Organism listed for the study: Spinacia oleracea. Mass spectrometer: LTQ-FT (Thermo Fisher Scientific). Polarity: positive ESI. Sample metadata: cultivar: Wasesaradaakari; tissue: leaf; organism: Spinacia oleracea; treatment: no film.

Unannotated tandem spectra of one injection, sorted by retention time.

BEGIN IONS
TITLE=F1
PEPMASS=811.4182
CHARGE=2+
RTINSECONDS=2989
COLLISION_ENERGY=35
736.5711 100
680.0814 71
737.4288 27
666.1245 26
1164.4551 20
1165.4600 18
680.8964 17
722.6769 16
788.4320 13
1222.5552 10
1221.5347 9
1065.3754 7
787.7887 7
727.6811 6
793.5854 6
666.8600 6
1066.3900 6
728.4055 5
1166.5366 4
723.3315 4
994.3218 4
1223.6113 4
533.4864 4
714.2350 4
308.1880 4
792.7133 3
995.5009 3
538.1986 3
657.6324 3
421.1928 2
780.1983 2
END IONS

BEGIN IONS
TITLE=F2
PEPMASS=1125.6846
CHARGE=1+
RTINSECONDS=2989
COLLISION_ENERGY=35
1067.5573 100
1066.5446 61
1107.6018 25
1106.6094 14
996.6021 8
1039.6118 5
995.6438 5
1068.7141 4
1097.5920 3
1038.6523 3
1063.6987 3
1096.5264 3
865.4434 2
864.5350 2
END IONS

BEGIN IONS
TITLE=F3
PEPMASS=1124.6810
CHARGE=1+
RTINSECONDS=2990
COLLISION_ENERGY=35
1066.6034 100
1065.7185 61
1106.5710 31
1105.5813 11
995.5625 9
1038.5835 7
1067.5471 6
994.5203 5
864.4661 4
1096.6389 4
1037.5636 4
949.6033 3
1062.6703 2
863.3887 2
899.6089 2
END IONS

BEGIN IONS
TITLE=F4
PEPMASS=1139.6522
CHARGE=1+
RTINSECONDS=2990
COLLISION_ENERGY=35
1081.5072 100
1121.5398 37
1082.5618 8
1122.5336 5
1053.5298 5
1010.4824 4
1111.5436 3
END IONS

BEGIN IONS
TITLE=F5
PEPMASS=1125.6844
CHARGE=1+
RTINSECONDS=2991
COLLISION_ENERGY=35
1066.6194 100
1067.5636 99
1107.5980 29
1106.5513 24
1065.8649 15
995.5406 9
996.5789 8
1039.6133 6
1038.6614 5
1097.5668 4
1096.5276 4
1068.6021 4
864.4501 3
865.5613 3
949.5504 3
950.6930 3
899.5845 2
1062.6641 2
1063.7268 2
END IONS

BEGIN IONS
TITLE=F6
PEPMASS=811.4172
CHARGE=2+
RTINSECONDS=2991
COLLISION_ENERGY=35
736.5321 100
680.4419 53
679.7751 31
666.0201 24
737.3708 21
1164.5200 21
722.6523 20
788.0604 18
1165.4761 15
1065.3948 9
1222.4584 9
1221.3743 8
793.2093 8
1066.4070 7
723.5059 6
1166.4436 6
788.9137 6
666.8771 5
727.9324 5
681.5007 4
995.4202 4
308.1849 4
1223.5126 4
994.4590 3
538.3216 3
714.6382 3
794.1654 3
780.3862 3
671.7768 2
727.3212 2
682.3400 2
END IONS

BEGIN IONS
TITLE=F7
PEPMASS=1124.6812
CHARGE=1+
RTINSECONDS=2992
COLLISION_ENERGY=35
1066.5828 100
1106.6272 30
1065.7329 26
995.5452 10
1038.5513 8
1067.5665 8
949.6727 3
1105.7463 3
864.4227 3
899.5461 3
1096.5670 3
1107.6849 2
994.4309 2
END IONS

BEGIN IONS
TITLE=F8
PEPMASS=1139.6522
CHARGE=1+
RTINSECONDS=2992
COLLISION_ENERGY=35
1081.5112 100
1121.5002 39
1082.5087 9
1053.5192 5
1010.6323 4
1122.6008 4
1111.5288 2
END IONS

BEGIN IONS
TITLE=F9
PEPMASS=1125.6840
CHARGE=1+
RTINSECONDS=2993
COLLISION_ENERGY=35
1067.6221 100
1066.8102 47
1107.5531 29
1066.0256 9
996.6311 8
1106.6250 7
1039.6193 7
1068.6667 5
995.7410 4
1097.6262 4
865.5125 3
864.4204 3
994.9500 2
1038.6462 2
END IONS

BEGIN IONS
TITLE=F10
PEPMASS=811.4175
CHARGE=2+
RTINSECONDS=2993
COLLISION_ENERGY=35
736.9757 100
680.4099 64
679.7422 53
736.2706 53
666.0698 29
1164.5331 25
1165.5286 23
722.6782 22
788.1439 20
1221.4586 15
1065.3889 13
1222.5066 12
793.5821 12
1066.3619 10
727.7397 8
789.0157 7
666.9496 6
723.4140 6
1166.5447 5
308.2206 5
994.3499 5
681.4419 4
995.3794 4
1223.5178 3
671.6286 3
794.4002 2
538.3081 2
1067.3682 2
657.9549 2
670.7075 2
728.5411 2
END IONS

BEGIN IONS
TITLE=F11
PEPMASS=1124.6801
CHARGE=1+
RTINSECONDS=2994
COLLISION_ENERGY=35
1066.5620 100
1065.5762 98
1106.6006 29
1105.5649 23
995.5612 8
994.5789 8
1038.6421 6
1037.5647 6
1067.6255 5
864.4708 4
863.4293 4
1096.6482 4
1095.6267 3
949.5321 3
898.5426 3
948.5071 3
899.6031 2
END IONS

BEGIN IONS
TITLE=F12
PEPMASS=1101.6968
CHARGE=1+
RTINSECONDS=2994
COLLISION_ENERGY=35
665.2760 100
647.3190 29
1083.4612 24
485.2496 23
496.4358 18
1043.3790 16
607.3191 12
486.2629 7
339.2000 7
970.4083 6
391.3086 5
891.2549 5
504.2453 5
632.2407 4
497.3728 4
514.2427 4
892.3770 4
598.1053 3
419.2710 3
873.6324 3
1073.3372 3
834.1206 3
988.7524 3
637.2164 2
712.3486 2
745.0925 2
END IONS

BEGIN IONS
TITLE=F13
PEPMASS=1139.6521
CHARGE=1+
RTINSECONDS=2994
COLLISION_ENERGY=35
1081.5292 100
1121.5312 35
1082.4700 7
1010.4355 6
1053.4569 5
1122.6323 3
1111.5491 3
END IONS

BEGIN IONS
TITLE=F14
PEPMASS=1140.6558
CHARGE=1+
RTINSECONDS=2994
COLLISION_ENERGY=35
1082.5063 100
1081.4993 78
1122.5426 40
1121.5314 27
1083.5247 6
1011.5437 5
1054.4888 4
1010.4771 4
1112.6174 3
1053.5101 2
1123.5356 2
END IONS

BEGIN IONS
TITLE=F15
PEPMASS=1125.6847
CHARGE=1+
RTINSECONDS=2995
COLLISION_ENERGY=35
1066.5564 100
1067.5504 71
1106.5699 21
1107.5763 19
995.5836 8
996.5776 6
1038.6072 5
1039.5979 4
864.4734 3
1096.5538 3
1097.6543 3
1068.5046 2
END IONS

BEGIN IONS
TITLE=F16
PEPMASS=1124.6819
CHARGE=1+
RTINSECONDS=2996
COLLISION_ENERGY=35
1066.5880 100
1065.5818 80
1106.5308 27
1105.5424 19
995.5466 8
994.6191 7
1038.5507 6
1067.6744 5
1037.5562 5
863.4381 4
1096.5939 4
1095.5382 3
864.5686 3
898.6063 3
1062.7153 2
END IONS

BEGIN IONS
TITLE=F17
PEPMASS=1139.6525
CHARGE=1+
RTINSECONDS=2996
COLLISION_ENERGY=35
1081.5083 100
1121.5515 40
1082.4708 9
1010.4980 5
1053.4978 5
1122.5309 3
1111.6018 2
END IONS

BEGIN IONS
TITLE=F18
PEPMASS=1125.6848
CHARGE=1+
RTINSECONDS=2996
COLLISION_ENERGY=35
1067.6028 100
1066.8423 48
1107.6451 29
1106.8181 10
1066.0289 9
996.6345 8
1039.6294 7
1068.5833 5
995.6213 5
865.4784 4
1097.6509 3
1063.5569 3
1038.7837 3
864.5500 3
950.5734 3
900.5608 2
END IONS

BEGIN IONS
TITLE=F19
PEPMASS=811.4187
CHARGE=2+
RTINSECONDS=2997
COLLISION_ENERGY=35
736.9608 100
680.3342 57
736.2533 38
679.7103 32
666.0609 26
1165.4612 22
1164.4583 21
722.7039 19
788.2150 19
681.0880 18
1222.4929 13
667.0126 11
1066.4480 10
1221.4573 9
793.2422 8
727.6708 8
1166.4076 7
1065.2656 7
737.8930 6
788.9135 5
723.5139 5
994.3109 5
1223.5465 5
995.4118 4
728.4148 4
308.1923 4
671.6885 4
794.0995 3
456.1486 3
533.6108 3
779.8618 3
1067.3165 3
538.2039 2
555.2867 2
END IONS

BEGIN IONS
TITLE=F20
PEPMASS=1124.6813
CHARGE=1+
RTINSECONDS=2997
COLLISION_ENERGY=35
1066.5938 100
1106.4670 33
1065.7249 28
995.5701 10
1067.7300 8
1038.6240 7
1096.5667 4
864.4443 3
994.5797 3
1062.6687 2
899.5135 2
END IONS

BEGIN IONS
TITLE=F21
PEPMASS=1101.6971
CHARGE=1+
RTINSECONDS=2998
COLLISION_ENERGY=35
665.1829 100
1083.5385 28
647.2036 22
1043.4451 20
496.4684 15
485.3518 15
486.3208 12
607.2352 9
339.3561 7
891.3717 7
504.2480 5
988.2092 4
419.3400 4
892.3274 4
970.5073 4
632.2267 4
598.3110 4
859.2588 3
834.3459 3
514.1832 3
497.4602 2
372.2907 2
712.4093 2
391.1426 2
536.2592 2
833.3313 2
857.4064 2
END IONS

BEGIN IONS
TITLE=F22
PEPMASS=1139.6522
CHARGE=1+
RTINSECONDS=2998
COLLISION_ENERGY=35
1081.4963 100
1121.5137 38
1082.4803 11
1010.4680 5
1053.5626 4
1122.5822 4
1111.5269 3
END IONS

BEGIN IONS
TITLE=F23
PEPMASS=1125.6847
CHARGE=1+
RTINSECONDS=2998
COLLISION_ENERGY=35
1067.5747 100
1066.5500 33
1107.6074 27
996.5386 8
1039.5841 6
1106.7126 6
1068.6611 5
1097.6353 4
995.5801 4
865.4752 3
1038.5896 2
950.4774 2
END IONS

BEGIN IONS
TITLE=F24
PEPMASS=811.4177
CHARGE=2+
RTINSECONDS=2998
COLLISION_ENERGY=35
736.6572 100
680.4440 49
679.7079 25
666.0510 22
1165.4673 20
737.4409 20
1164.5266 18
722.7031 17
788.6028 11
1065.3684 8
787.9731 8
1222.4248 8
666.9958 7
1221.5087 7
1066.4871 7
793.1071 6
1166.5029 4
681.4263 4
995.3784 4
727.4399 4
994.3370 4
723.6050 4
793.9346 4
728.1647 3
1223.4045 3
533.3788 2
789.4166 2
308.2908 2
END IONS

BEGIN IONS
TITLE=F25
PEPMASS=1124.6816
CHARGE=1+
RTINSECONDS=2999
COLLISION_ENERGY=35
1066.5602 100
1065.6056 76
1106.5792 26
1105.5891 18
995.5381 9
994.5079 8
1038.6205 7
1067.5767 5
864.4260 4
863.3965 4
1096.5288 4
1037.5660 3
1095.5098 3
949.5682 2
1062.4973 2
899.5275 2
END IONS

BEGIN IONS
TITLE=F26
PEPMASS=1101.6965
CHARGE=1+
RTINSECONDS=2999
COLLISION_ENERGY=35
665.2161 100
647.2341 29
1083.6351 19
485.3188 18
1043.4746 18
496.3663 15
607.2152 8
486.3730 8
339.2350 6
1082.9863 6
391.3176 5
891.4026 5
504.3046 5
970.4321 4
988.3478 4
892.3492 4
514.2123 3
632.2570 3
497.3245 3
1042.8596 3
874.4321 3
372.2147 3
419.3917 3
745.4122 2
535.7189 2
665.8818 2
END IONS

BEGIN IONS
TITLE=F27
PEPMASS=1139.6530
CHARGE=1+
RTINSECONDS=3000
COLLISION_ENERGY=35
1081.4928 100
1121.5225 36
1082.5530 8
1010.4976 6
1053.5283 5
1122.5995 4
1111.4397 2
914.5293 2
END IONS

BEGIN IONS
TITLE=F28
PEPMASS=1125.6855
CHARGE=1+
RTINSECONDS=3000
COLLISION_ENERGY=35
1066.6354 100
1067.5547 97
1107.5383 29
1106.5667 25
1065.9861 20
995.5470 8
996.5107 8
1039.6035 6
1038.6267 6
864.5164 4
1096.4941 4
1097.6084 4
865.4592 3
1068.5287 2
899.4888 2
950.5828 2
END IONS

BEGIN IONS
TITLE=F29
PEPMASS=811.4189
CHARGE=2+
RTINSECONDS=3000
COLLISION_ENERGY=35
736.5894 100
680.1135 66
737.4722 21
722.6122 19
666.6066 19
1165.4897 18
1164.4906 18
680.8978 13
665.7889 11
1065.3779 9
1221.4756 9
1222.4730 9
727.7120 8
788.6323 8
787.8442 7
1066.4482 7
793.1987 7
1166.5198 5
793.9796 5
723.4273 4
994.4210 4
308.2153 4
995.4711 3
728.5829 3
1223.5234 3
671.3029 2
439.1943 2
456.2333 2
780.1115 2
END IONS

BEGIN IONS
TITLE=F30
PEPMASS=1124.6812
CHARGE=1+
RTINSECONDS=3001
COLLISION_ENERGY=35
1066.5741 100
1065.5828 84
1106.6047 27
1105.5732 21
995.5714 8
994.5251 8
1067.5449 6
1038.5565 6
1037.6339 5
864.5494 4
863.4619 4
1096.6587 3
1095.6215 3
948.6001 3
899.6086 2
949.5789 2
END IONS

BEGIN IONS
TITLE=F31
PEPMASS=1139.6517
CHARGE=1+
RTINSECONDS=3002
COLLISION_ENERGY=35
1081.5093 100
1121.4952 39
1082.5117 7
1010.4640 5
1053.5674 4
1122.4738 3
1111.4551 2
879.4073 2
END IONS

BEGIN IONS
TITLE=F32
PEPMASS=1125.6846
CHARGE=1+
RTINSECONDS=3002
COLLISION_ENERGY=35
1067.5580 100
1066.6661 94
1107.5952 28
1106.5868 24
1065.9905 13
995.6511 8
996.5748 7
1039.5988 5
1038.6438 5
864.4913 4
1096.6252 3
1097.6115 3
865.4608 3
950.5696 3
1068.4731 3
899.5082 2
1063.7655 2
949.5881 2
END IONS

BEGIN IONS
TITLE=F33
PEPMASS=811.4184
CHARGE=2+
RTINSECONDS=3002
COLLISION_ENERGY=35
736.5614 100
680.0560 64
666.0445 23
1164.4950 20
737.4453 17
1165.5001 15
788.0291 14
722.4167 13
680.9946 12
1221.4663 10
723.1110 10
793.5426 10
1222.5146 9
1065.3309 8
1066.3824 7
727.6677 6
1166.5541 4
994.3209 4
308.2683 3
788.9107 3
666.8772 3
1223.4984 3
728.5581 3
538.2717 3
671.1484 3
792.7135 2
END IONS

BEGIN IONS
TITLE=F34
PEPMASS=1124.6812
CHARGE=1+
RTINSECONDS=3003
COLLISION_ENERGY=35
1066.5396 100
1065.5542 82
1106.5825 27
1105.6035 18
994.5195 8
995.5243 7
1038.5740 6
1037.5406 4
863.5238 4
1096.6014 4
1067.5447 4
864.5352 4
1095.5322 3
1062.7251 2
END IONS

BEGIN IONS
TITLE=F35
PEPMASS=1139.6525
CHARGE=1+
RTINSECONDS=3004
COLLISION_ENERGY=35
1081.4873 100
1121.4913 37
1082.4558 7
1053.5413 5
1010.4153 5
1122.5891 3
1111.4668 3
END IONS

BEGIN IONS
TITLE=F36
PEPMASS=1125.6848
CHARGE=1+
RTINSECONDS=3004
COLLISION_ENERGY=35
1067.5582 100
1066.5042 70
1107.5837 29
1106.5212 14
996.5254 8
995.5521 7
1039.5479 7
1097.5801 4
1068.5298 4
1038.6741 3
865.5033 3
864.5278 3
1063.6282 2
END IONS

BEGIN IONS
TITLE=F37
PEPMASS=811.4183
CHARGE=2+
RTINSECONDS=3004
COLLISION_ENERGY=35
736.8529 100
680.4465 85
736.2331 79
679.7606 54
666.1233 36
722.6402 35
1164.4968 32
737.4620 30
1165.5327 30
788.1297 24
1222.4454 18
666.9445 16
793.5560 16
1221.5197 15
1065.3644 13
1066.4187 12
727.7205 10
723.3849 8
994.4204 7
995.4466 7
788.9662 7
671.3950 7
728.5260 6
792.7819 6
308.1422 6
1166.4606 6
681.3336 5
421.2339 5
1223.5004 5
1067.5535 4
657.5606 3
533.7705 3
538.3365 3
456.1052 3
1136.4468 3
1167.2087 3
END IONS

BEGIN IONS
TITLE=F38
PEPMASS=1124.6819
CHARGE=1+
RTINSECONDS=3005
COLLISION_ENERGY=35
1065.6113 100
1066.5557 90
1106.5862 24
1105.5916 22
994.5804 9
995.5327 7
1038.5961 6
1037.6002 5
863.4368 5
1096.5769 4
1095.6096 3
864.4752 3
1067.5773 3
898.5093 2
948.6541 2
END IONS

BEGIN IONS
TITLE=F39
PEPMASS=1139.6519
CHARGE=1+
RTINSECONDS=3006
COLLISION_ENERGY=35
1081.4675 100
1121.4878 39
1082.5675 7
1010.4213 5
1053.5302 5
1111.5264 3
1122.5093 3
END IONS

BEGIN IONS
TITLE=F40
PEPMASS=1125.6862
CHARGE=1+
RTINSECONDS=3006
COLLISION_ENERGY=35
1066.7827 100
1067.6560 90
1106.7642 24
1107.6887 23
1066.0486 21
995.6058 9
996.6182 8
1039.5967 6
1038.5903 6
864.4849 4
1097.5908 3
1068.6708 3
865.4762 3
1096.5933 3
950.5676 3
949.5645 2
1063.7598 2
END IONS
